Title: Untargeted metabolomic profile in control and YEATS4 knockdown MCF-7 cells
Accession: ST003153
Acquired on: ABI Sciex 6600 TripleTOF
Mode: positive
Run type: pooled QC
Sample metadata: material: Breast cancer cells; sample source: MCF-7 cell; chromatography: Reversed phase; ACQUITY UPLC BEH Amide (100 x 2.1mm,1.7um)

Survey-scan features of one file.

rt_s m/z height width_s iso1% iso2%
131 328.225 2.4e3 31 - -
131 598.512 2.0e3 7 - -
131 600.530 2.0e3 8 - -
131 511.483 1.6e3 6 - -
132 712.518 1.6e4 6 33 -
132 601.544 3.8e3 6 - -
132 605.575 2.0e3 4 - -
132 738.042 2.0e3 4 60 -
132 280.176 1.6e3 5 - -
132 571.494 1.6e3 5 - -
132 603.557 7.4e3 6 - -
132 703.387 4.1e3 5 - -
132 573.509 2.8e3 5 - -
132 589.544 2.4e3 4 - -
132 815.673 2.2e3 7 - -
132 1089.319 1.6e3 4 75 -
133 695.556 6.8e3 4 - -
133 577.543 6.5e3 4 - -
133 724.524 4.9e3 6 55 -
133 578.545 4.2e3 4 - -
133 482.438 3.2e3 8 48 -
133 211.126 6.6e3 8 16 -
133 256.309 2.8e3 9 - -
133 482.442 2.4e3 6 - -
134 549.509 1.4e4 3 32 13
134 710.507 1.0e4 6 49 -
134 804.644 5.1e3 7 - -
134 698.507 3.6e3 4 57 -
134 611.210 2.3e3 36 - -
134 612.207 2.1e3 23 - -
134 502.408 2.1e3 8 - -
135 664.516 1.5e4 4 40 -
135 686.502 3.9e3 3 - -
135 674.500 3.6e3 4 - -
135 346.345 2.9e3 4 - -
135 675.505 2.8e3 3 - -
135 730.326 2.1e3 5 - -
135 329.019 1.6e3 27 - -
135 807.670 1.2e4 12 - -
135 778.626 7.6e3 7 57 -
135 660.484 5.2e3 3 46 -
135 253.120 4.8e3 6 - -
135 521.477 4.1e3 3 32 -
135 235.126 3.5e3 6 - -
135 684.488 2.7e3 5 58 -
135 648.484 2.0e3 3 45 -
135 838.661 1.9e3 6 - -
135 204.093 1.6e3 4 - -
135 385.770 1.6e3 14 - -
136 454.407 3.7e3 6 33 -
136 824.606 2.2e3 13 - -
136 286.322 1.8e3 3 - -
137 100.078 2.2e3 22 - -
137 751.604 3.8e3 4 - -
137 158.065 3.8e3 14 - -
137 634.469 2.4e3 3 26 -
137 206.097 2.0e3 20 - -
137 135.047 1.7e3 6 - -
137 265.114 1.7e3 15 - -
138 130.068 1.1e4 17 - -
138 123.059 8.5e3 14 - -
138 339.301 6.6e3 3 22 -
138 236.087 2.6e3 9 - -
138 832.676 2.5e3 5 - -
138 219.103 2.0e3 14 - -
138 210.193 1.8e3 7 - -
138 518.453 1.8e3 6 - -
138 636.484 1.7e3 3 - -
139 428.389 1.5e4 5 26 6
139 279.169 6.9e3 38 29 -
139 798.593 4.9e3 4 47 -
139 802.628 4.0e3 6 71 -
139 208.053 3.1e3 8 - -
139 122.063 3.0e3 13 - -
139 800.607 2.6e3 7 - -
139 137.049 8.1e3 6 - -
139 168.071 5.0e3 15 - -
139 775.603 3.3e3 4 - -
139 831.672 2.7e3 10 - -
139 369.175 1.5e3 7 - -
140 353.201 5.7e3 8 23 8
140 281.110 2.4e3 10 19 -
140 805.656 1.2e4 7 56 -
140 237.204 2.4e3 22 - -
140 855.670 2.1e3 7 84 -
140 173.076 2.0e3 13 - -
141 748.583 1.6e4 4 45 -
141 205.093 8.5e3 30 - -
141 414.375 3.8e3 5 28 18
141 371.331 2.2e3 10 - -
141 146.065 2.0e3 13 - -
141 490.420 2.0e3 6 32 -
141 412.360 1.8e3 5 - -
142 150.060 1.2e4 12 13 -
142 111.058 9.9e3 19 - -
142 167.087 6.0e3 26 - -
142 132.048 3.1e3 12 - -
142 108.059 2.6e3 13 - -
142 82.054 2.1e3 13 - -
142 424.358 1.6e3 7 27 -
